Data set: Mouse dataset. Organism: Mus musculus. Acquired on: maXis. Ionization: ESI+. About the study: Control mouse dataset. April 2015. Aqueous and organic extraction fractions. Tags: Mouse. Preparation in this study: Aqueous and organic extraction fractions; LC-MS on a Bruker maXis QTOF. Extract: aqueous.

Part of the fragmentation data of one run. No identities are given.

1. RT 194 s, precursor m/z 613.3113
613.316 100
110.070 95
215.138 78
129.102 72
338.143 69
257.126 67
136.075 64
501.756 58
237.122 57
272.161 54
186.088 54
297.119 52
340.155 51
147.114 50
240.098 46
368.153 45
597.326 42
130.084 37
187.108 37
611.304 37
339.164 36
343.165 35

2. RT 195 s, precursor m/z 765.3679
765.370 100
337.197 47
175.119 35
110.071 33
422.214 22
365.192 20
708.823 18
178.133 17
756.360 16
195.089 16
252.110 16
167.093 15
493.246 14
663.294 14
756.868 14
651.806 13
309.133 13
622.288 12
662.806 12
746.382 12
709.333 11
224.110 11

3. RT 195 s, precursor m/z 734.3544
415.146 100
397.134 97
486.181 92
468.175 86
617.275 79
379.122 72
504.191 71
227.063 68
332.104 66
734.346 61
201.122 61
245.080 59
316.113 56
271.092 51
243.132 50
242.113 45
231.171 44
732.411 44
441.163 43
189.085 41
207.071 41
144.082 39

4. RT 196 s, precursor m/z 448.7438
110.071 100
129.102 98
136.075 78
336.190 59
120.081 56
197.128 54
187.145 52
175.117 49
177.100 47
155.083 41
159.089 41
130.061 41
288.112 41
169.135 39
229.123 39
244.088 35
171.113 35
201.123 35
212.100 35
430.198 34
167.091 33
170.055 33

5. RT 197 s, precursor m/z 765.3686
765.366 100
762.381 29
745.381 28
110.070 27
365.196 25
337.200 24
763.378 22
756.367 18
252.110 18
756.860 18
102.056 17
224.111 16
493.248 15
244.129 14
195.090 14
422.215 14
651.799 13
167.092 12
175.119 12
173.091 12
652.286 11
708.824 11

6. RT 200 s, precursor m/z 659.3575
413.241 100
282.146 84
199.107 74
659.357 67
385.242 62
215.139 60
300.153 50
171.110 46
129.102 46
159.089 41
213.082 40
247.122 40
395.228 39
181.097 38
314.204 36
285.150 36
120.080 34
110.069 33
185.092 33
213.161 32
362.138 32
226.115 31

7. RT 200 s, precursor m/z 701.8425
296.125 100
314.135 78
701.844 42
185.091 40
409.203 32
213.088 32
229.115 30
357.176 28
503.258 26
257.124 26
185.126 23
315.137 22
199.106 22
359.216 21
342.178 21
279.097 21
215.138 20
177.053 20
175.117 19
269.119 19
217.112 19
136.074 18

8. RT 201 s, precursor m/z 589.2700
157.133 100
185.128 52
158.134 13
129.101 12
201.122 11
185.163 10
213.160 10
186.128 10
147.110 9
466.134 7
351.117 7
282.090 6
110.069 6
215.140 6
298.114 6
301.150 6
120.080 5
287.168 5
250.119 5
287.102 5
183.149 5
212.102 5

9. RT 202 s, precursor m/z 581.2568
217.080 100
120.081 95
129.101 60
201.122 57
110.070 54
244.092 48
245.077 44
229.117 42
213.085 42
187.107 40
199.068 34
181.059 34
136.075 32
300.156 29
183.151 27
147.111 24
211.144 22
349.193 21
216.098 21
226.153 21
157.057 21
226.120 21

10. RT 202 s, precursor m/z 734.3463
316.113 100
387.150 69
227.065 52
288.118 28
349.207 25
245.075 23
317.116 17
388.152 12
258.107 12
486.218 11
217.079 11
187.107 10
678.368 10
248.159 8
187.068 8
502.174 8
143.117 8
147.114 8
242.147 7
350.210 7
199.073 7
171.110 7

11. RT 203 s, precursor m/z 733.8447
316.114 100
387.150 68
316.186 48
227.067 43
349.207 27
245.077 26
299.137 21
317.142 19
486.218 18
288.119 18
187.107 18
199.107 16
388.213 15
317.119 15
171.113 15
201.119 14
398.205 14
217.080 13
416.216 12
318.118 12
215.137 11
370.204 11

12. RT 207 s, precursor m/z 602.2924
226.118 100
201.123 74
229.124 68
120.079 65
136.074 58
229.153 44
213.085 43
302.134 42
215.135 41
187.107 41
110.070 36
274.118 36
115.086 36
129.101 35
602.286 35
175.117 33
231.116 33
471.201 29
143.116 29
244.164 28
470.233 27
315.131 27

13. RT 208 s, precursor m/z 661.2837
187.108 100
344.144 57
231.063 22
628.335 22
316.149 17
215.140 17
120.080 17
136.074 15
213.157 13
342.200 13
345.146 13
185.090 11
475.182 11
185.165 11
188.110 11
175.118 11
216.096 11
110.072 10
243.133 10
197.130 10
156.075 9
402.207 9

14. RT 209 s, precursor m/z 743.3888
229.154 100
515.245 96
385.206 77
256.165 66
404.211 61
413.171 60
743.389 60
187.107 57
342.129 54
185.127 51
314.170 43
387.189 39
173.126 39
560.232 37
487.245 36
334.179 36
201.086 34
516.246 33
213.086 32
455.236 31
133.061 31
116.070 30

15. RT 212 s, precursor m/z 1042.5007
828.373 100
829.372 54
1042.506 47
482.298 39
561.215 34
215.138 26
729.304 24
268.165 22
830.379 19
810.365 17
483.297 12
800.398 10
543.202 9
562.218 9
355.200 9
801.389 9
169.095 9
525.195 8
642.308 7
615.265 7
800.359 6
811.361 6

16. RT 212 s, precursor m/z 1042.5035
828.372 100
829.376 58
482.296 56
1042.506 49
561.213 27
729.306 27
215.139 25
810.356 20
268.163 18
543.202 18
169.098 15
800.379 13
483.301 11
454.228 11
562.219 10
730.304 10
830.380 10
240.173 8
141.104 7
811.362 6
357.136 6
355.179 6

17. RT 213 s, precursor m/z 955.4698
741.339 100
742.344 38
955.468 30
268.165 24
169.100 21
474.183 21
215.138 21
482.298 19
642.271 17
475.189 12
456.171 10
713.342 9
269.166 9
483.302 9
723.319 9
316.112 9
454.230 8
643.281 7
743.342 7
355.200 6
555.271 6
346.135 6

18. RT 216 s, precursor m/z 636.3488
200.139 100
183.113 61
182.129 48
210.122 25
228.133 24
627.844 23
171.075 22
446.235 21
627.346 21
297.155 21
317.193 21
175.118 18
215.136 17
138.090 17
199.107 15
294.184 15
161.092 15
143.081 14
428.746 14
155.118 13
545.304 13
381.175 13

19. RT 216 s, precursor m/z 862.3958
676.295 100
862.401 73
563.210 54
658.282 49
597.326 46
677.299 38
316.151 36
215.136 36
487.219 34
245.113 34
648.291 32
498.254 32
600.305 30
375.155 30
373.132 29
545.195 24
482.217 22
774.360 22
373.208 21
546.199 20
615.337 20
565.199 20

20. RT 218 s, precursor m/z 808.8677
678.829 100
679.331 55
679.837 43
233.094 42
374.221 42
808.862 37
716.377 35
315.169 33
261.091 32
603.275 28
443.219 25
147.111 25
350.153 24
155.083 24
670.315 22
104.052 22
110.072 21
371.167 20
439.173 20
188.069 20
455.264 19
116.066 19

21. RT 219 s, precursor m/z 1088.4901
1088.488 100
732.320 13
569.251 10
530.191 10
129.102 9
999.443 6
344.129 5
643.268 5
733.326 5
244.127 5
886.362 4
773.297 4
887.371 4
700.291 4
226.118 4
213.088 4
531.194 4
757.311 3
454.221 3
644.283 3
615.277 3
734.326 3

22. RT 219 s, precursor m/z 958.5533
958.549 100
399.222 11
741.340 9
215.140 9
328.187 8
447.252 6
268.165 6
300.152 6
333.213 5
742.353 5
714.371 5
213.160 5
631.374 5
955.459 5
956.437 5
956.482 5
204.086 5
147.114 5
371.226 5
385.228 5
190.105 5
602.279 5

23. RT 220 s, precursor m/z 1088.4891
1088.494 100
530.194 15
129.101 12
732.323 11
733.321 10
999.426 10
244.128 9
226.118 8
886.364 8
569.250 7
643.277 7
215.136 6
700.286 5
999.470 5
401.154 5
344.125 5
454.228 4
484.220 4
502.180 4
1000.456 4
570.258 4
532.193 4

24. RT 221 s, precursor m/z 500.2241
110.069 100
129.102 92
173.128 88
136.074 86
120.080 82
206.119 75
175.120 69
201.122 68
130.084 64
213.088 61
498.289 61
173.090 56
197.129 54
215.140 49
217.107 45
185.091 44
171.112 44
143.116 41
157.132 41
217.085 41
147.113 39
229.118 38

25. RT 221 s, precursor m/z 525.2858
525.287 100
136.075 14
120.079 10
110.068 10
129.100 9
201.122 8
197.127 7
199.107 6
175.118 6
171.114 5
183.108 5
235.143 5
337.164 5
159.091 4
247.130 4
212.103 4
213.119 4
169.132 4
104.054 4
227.105 4
247.110 4
449.196 4

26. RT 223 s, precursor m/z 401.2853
120.080 100
173.128 93
183.111 67
110.070 53
157.136 51
115.955 50
129.101 50
175.119 49
187.105 49
143.117 48
136.075 47
211.145 46
147.112 44
235.101 44
177.065 42
159.093 40
149.013 39
185.052 38
215.139 38
155.116 38
141.101 37
158.091 35

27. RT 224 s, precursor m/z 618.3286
157.133 100
244.165 97
185.128 62
540.005 62
173.128 58
328.114 38
346.125 25
268.164 24
477.989 24
136.074 23
558.012 21
286.177 20
245.076 20
201.123 20
245.168 17
455.989 17
147.112 17
393.971 17
226.154 16
491.177 14
475.991 13
316.148 12

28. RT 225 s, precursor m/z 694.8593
299.168 100
200.102 98
187.108 51
327.123 44
136.075 43
155.081 42
129.101 41
159.089 37
183.076 37
215.137 35
498.261 35
120.082 35
166.053 33
195.081 32
428.182 32
227.101 31
230.079 31
240.097 29
351.207 28
171.112 28
204.134 28
233.164 27

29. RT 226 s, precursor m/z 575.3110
201.122 100
185.164 97
200.139 93
129.102 89
228.133 80
229.116 72
215.139 70
270.142 64
120.081 58
129.064 54
159.077 53
136.076 52
173.129 52
110.070 51
218.150 45
357.179 45
183.111 44
197.130 42
234.149 42
229.146 40
183.146 38
157.135 34

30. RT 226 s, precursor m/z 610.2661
322.186 100
610.265 96
136.075 47
215.138 39
120.081 34
235.109 31
263.107 31
175.119 28
323.188 28
201.122 23
158.090 22
305.159 21
187.109 21
110.071 21
229.119 21
209.092 21
289.082 20
129.103 20
189.089 18
174.060 16
183.148 16
146.061 15

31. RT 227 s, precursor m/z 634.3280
244.165 100
173.092 49
155.081 49
284.123 42
227.102 35
534.286 35
201.086 32
505.777 32
127.086 27
329.144 23
102.053 19
245.167 17
226.157 17
147.113 16
506.281 16
129.102 16
258.108 16
441.197 15
357.248 15
199.106 13
326.168 12
534.788 12

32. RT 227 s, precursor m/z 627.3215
244.164 100
159.076 55
129.101 53
284.124 50
624.035 47
187.070 43
155.081 39
200.137 39
127.086 37
329.145 36
199.106 34
506.280 32
227.103 31
512.273 30
211.140 30
187.106 29
136.073 29
235.117 28
245.167 26
175.120 26
215.140 25
226.153 25

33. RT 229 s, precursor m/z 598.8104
244.165 100
200.138 86
136.074 68
155.080 67
227.102 63
228.132 58
379.220 51
330.696 48
183.147 47
173.127 45
563.327 45
505.780 45
126.053 44
329.144 43
187.108 41
201.121 38
183.112 38
325.186 33
395.157 33
494.226 31
147.113 29
129.100 29

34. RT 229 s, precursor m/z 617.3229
136.074 100
249.158 86
272.169 63
277.154 61
545.269 45
244.166 44
255.143 34
147.113 31
201.123 31
415.173 28
344.143 27
173.129 25
175.116 25
129.101 24
376.220 23
215.104 22
326.139 21
316.148 21
235.144 21
185.092 19
312.157 19
455.987 19

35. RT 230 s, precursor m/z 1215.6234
1215.623 100
568.295 9
502.247 8
811.449 6
439.252 6
244.167 6
714.379 5
972.469 5
615.307 5
405.179 4
503.251 4
387.167 4
211.145 4
310.212 4
1197.608 4
406.179 4
973.459 4
601.318 3
602.322 3
355.194 3
715.385 3
696.370 3

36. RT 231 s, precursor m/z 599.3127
244.164 100
282.169 85
379.219 85
201.123 82
200.139 70
183.149 67
227.104 66
229.118 58
136.074 56
211.144 56
129.101 53
563.327 52
330.696 49
159.077 49
325.185 49
120.080 44
169.098 40
379.720 39
141.106 39
110.071 38
187.106 37
215.142 37

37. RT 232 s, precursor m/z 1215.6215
1215.624 100
502.245 11
714.384 8
568.299 8
211.143 7
811.459 7
972.465 6
601.319 6
1197.610 6
843.426 5
387.170 5
244.167 5
439.257 5
503.239 5
615.305 5
204.085 4
249.117 4
843.381 4
696.365 4
310.215 4
209.094 4
405.176 3

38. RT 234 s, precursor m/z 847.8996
847.900 100
129.102 68
226.118 27
845.511 27
844.509 25
244.129 22
262.138 15
409.206 15
355.160 12
544.208 10
240.134 10
373.171 10
130.104 8
537.304 7
147.112 7
486.256 6
839.392 6
344.126 6
838.890 6
726.368 6
470.220 5
415.164 5

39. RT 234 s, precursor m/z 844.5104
844.511 100
129.102 56
244.129 35
226.118 30
486.252 23
373.172 16
355.160 15
409.204 15
286.177 14
544.204 13
314.173 13
213.087 12
357.208 12
173.091 12
262.139 12
429.268 12
147.110 11
537.294 10
243.136 10
415.161 10
227.069 9
599.337 9

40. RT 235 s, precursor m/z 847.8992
847.903 100
129.101 88
226.118 43
844.515 32
244.129 30
845.514 27
362.138 21
262.140 16
373.172 15
537.299 13
409.207 11
486.255 11
429.269 11
355.161 9
544.212 9
666.338 9
538.306 9
213.088 8
415.166 8
227.116 8
286.177 8
201.121 7

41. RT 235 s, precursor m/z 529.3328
299.170 100
186.086 88
158.092 79
141.066 24
240.134 22
185.164 20
229.153 18
183.149 18
271.175 16
136.074 16
187.086 15
300.173 15
227.174 15
110.069 13
231.169 13
282.144 12
159.094 12
129.102 11
185.129 11
187.145 11
281.162 10
199.179 10

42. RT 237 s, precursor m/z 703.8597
199.108 100
276.133 90
215.138 76
618.332 59
429.235 58
181.096 55
129.100 50
183.148 47
172.067 46
165.100 45
217.081 45
136.076 43
130.086 42
428.245 40
120.080 40
226.117 40
370.179 40
344.148 39
457.224 39
183.113 37
353.148 37
201.123 36

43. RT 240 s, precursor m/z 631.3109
245.076 100
217.082 78
229.156 74
120.079 69
175.117 53
201.123 52
183.145 51
231.110 51
129.103 51
229.118 47
187.106 47
102.052 44
259.111 42
169.132 42
257.126 42
136.077 41
159.109 40
197.123 39
181.060 39
316.116 39
286.177 37
399.222 37

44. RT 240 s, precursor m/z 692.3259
213.123 100
136.076 92
161.091 85
217.135 68
120.080 65
201.124 63
607.326 59
187.107 52
606.328 52
274.118 49
302.131 49
217.081 49
183.111 47
110.072 46
491.217 44
186.086 44
169.139 43
357.173 43
601.283 43
185.091 42
173.128 41
189.085 41

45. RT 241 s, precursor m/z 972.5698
972.568 100
955.546 13
397.210 9
468.239 8
614.314 7
727.396 7
230.113 7
488.307 6
301.152 6
359.263 6
954.560 5
728.397 5
956.534 4
485.271 4
357.221 4
826.452 4
709.389 4
314.171 4
369.212 4
414.239 4
596.302 4
398.204 3

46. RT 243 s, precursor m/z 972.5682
972.569 100
956.552 11
955.547 10
727.398 9
359.263 9
468.241 8
614.311 8
301.149 8
488.306 8
489.303 6
129.099 6
559.346 6
414.234 6
415.243 6
597.363 6
314.168 6
826.470 5
470.294 5
598.297 5
230.108 5
467.262 5
615.315 4

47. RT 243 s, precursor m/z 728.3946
728.392 100
187.106 47
129.101 47
147.112 46
260.195 43
201.125 38
130.086 24
155.080 23
700.389 22
229.118 20
726.351 19
701.304 18
159.079 18
357.202 18
375.223 16
215.138 15
215.102 15
171.111 15
442.201 14
137.080 14
230.109 14
120.079 13

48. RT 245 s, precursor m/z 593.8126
173.126 100
120.080 98
201.122 74
506.249 59
136.074 53
175.118 53
294.166 53
213.085 50
215.138 45
110.069 44
277.142 41
169.097 41
335.158 40
129.101 40
199.071 40
245.183 39
147.073 39
183.151 39
370.169 38
321.163 37
159.116 37
238.150 37

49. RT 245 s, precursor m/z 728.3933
728.387 100
187.106 67
147.114 55
260.196 54
343.198 50
201.126 50
229.151 46
130.085 41
229.120 40
215.135 39
110.072 37
316.141 32
169.095 31
379.226 31
243.126 30
261.084 30
213.090 29
120.081 28
175.117 28
129.102 28
259.100 28
203.103 27

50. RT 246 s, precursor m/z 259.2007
146.117 100
103.058 18
240.077 17
138.046 16
184.077 16
208.080 13
236.131 13
134.104 13
188.070 13
132.020 13
160.981 13
169.077 12
97.062 11
132.051 11
155.077 11
211.105 11
216.135 11
137.020 11
172.111 11
177.052 11
175.087 11
223.134 11

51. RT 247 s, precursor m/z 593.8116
120.079 100
201.122 80
129.103 65
136.076 64
213.085 55
140.075 54
175.116 47
472.227 45
110.070 40
254.136 38
147.111 38
212.099 37
215.140 37
462.709 37
282.111 36
392.173 36
235.108 35
159.087 35
341.149 35
369.668 33
335.168 33
199.104 33

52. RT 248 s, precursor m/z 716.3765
228.132 100
716.382 92
426.302 80
341.217 78
136.077 71
171.113 65
313.225 59
215.139 54
263.084 49
286.140 47
143.117 44
159.084 44
227.109 43
310.106 43
400.218 43
129.102 41
454.301 41
472.191 41
369.205 38
201.120 37
169.132 37
245.077 37

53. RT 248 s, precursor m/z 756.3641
756.364 100
129.101 38
392.198 31
456.271 29
391.196 27
385.186 26
747.357 25
110.071 25
229.118 25
415.190 25
136.073 25
510.223 23
120.078 21
155.083 21
326.113 21
244.089 20
235.103 20
554.213 20
175.120 20
397.199 20
754.361 20
520.257 19

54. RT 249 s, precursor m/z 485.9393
294.167 100
175.119 90
136.075 84
249.145 46
266.171 45
213.086 45
201.123 44
173.128 42
110.071 37
277.141 34
187.107 33
401.285 33
271.177 32
158.092 31
199.181 30
288.203 28
185.092 28
235.118 26
112.087 25
207.123 25
129.101 23
369.670 23

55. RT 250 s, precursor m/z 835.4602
835.454 100
101.070 87
552.349 84
387.167 83
231.113 81
249.124 81
183.149 66
698.456 63
211.140 62
120.080 61
405.179 59
187.106 56
277.120 56
200.142 52
175.113 51
129.103 48
728.910 48
226.155 47
633.374 47
259.102 47
276.135 46
633.880 45

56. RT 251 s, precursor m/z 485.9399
294.167 100
136.075 87
266.172 63
175.119 62
173.128 58
249.145 52
201.123 46
213.086 39
401.285 33
110.071 31
235.120 29
254.127 28
277.141 26
158.093 26
271.175 26
187.108 25
199.180 23
159.113 22
227.174 21
288.204 21
120.079 21
251.101 19

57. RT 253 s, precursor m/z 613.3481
197.130 100
214.154 92
136.075 90
120.079 88
428.259 85
201.125 71
215.137 61
187.145 61
169.132 59
183.146 55
541.341 55
213.087 54
604.337 52
155.080 50
129.064 47
141.100 47
196.143 47
171.109 46
242.146 44
215.105 43
145.097 42
411.229 40

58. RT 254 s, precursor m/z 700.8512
229.154 100
183.148 20
249.160 19
219.133 19
136.076 15
230.158 13
157.100 12
316.186 11
277.155 9
211.143 8
282.181 8
374.208 7
120.079 7
129.101 7
185.092 6
396.222 6
261.125 5
110.070 5
173.129 5
233.125 5
292.140 5
233.096 5

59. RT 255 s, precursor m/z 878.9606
740.892 100
183.149 66
249.160 63
260.195 52
282.181 50
741.389 48
878.965 44
136.074 37
211.143 30
741.895 28
672.393 25
326.170 25
585.364 24
147.112 23
374.208 22
277.156 21
375.223 19
822.934 19
876.444 19
732.389 18
822.426 17
742.391 17

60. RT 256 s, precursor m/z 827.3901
827.387 100
161.092 95
300.154 84
308.159 54
667.305 40
144.065 38
136.077 36
399.221 35
120.079 31
639.306 29
171.113 27
272.158 27
187.069 26
402.200 26
228.134 22
528.244 22
622.284 20
340.160 19
328.189 19
350.133 19
649.298 19
229.151 19
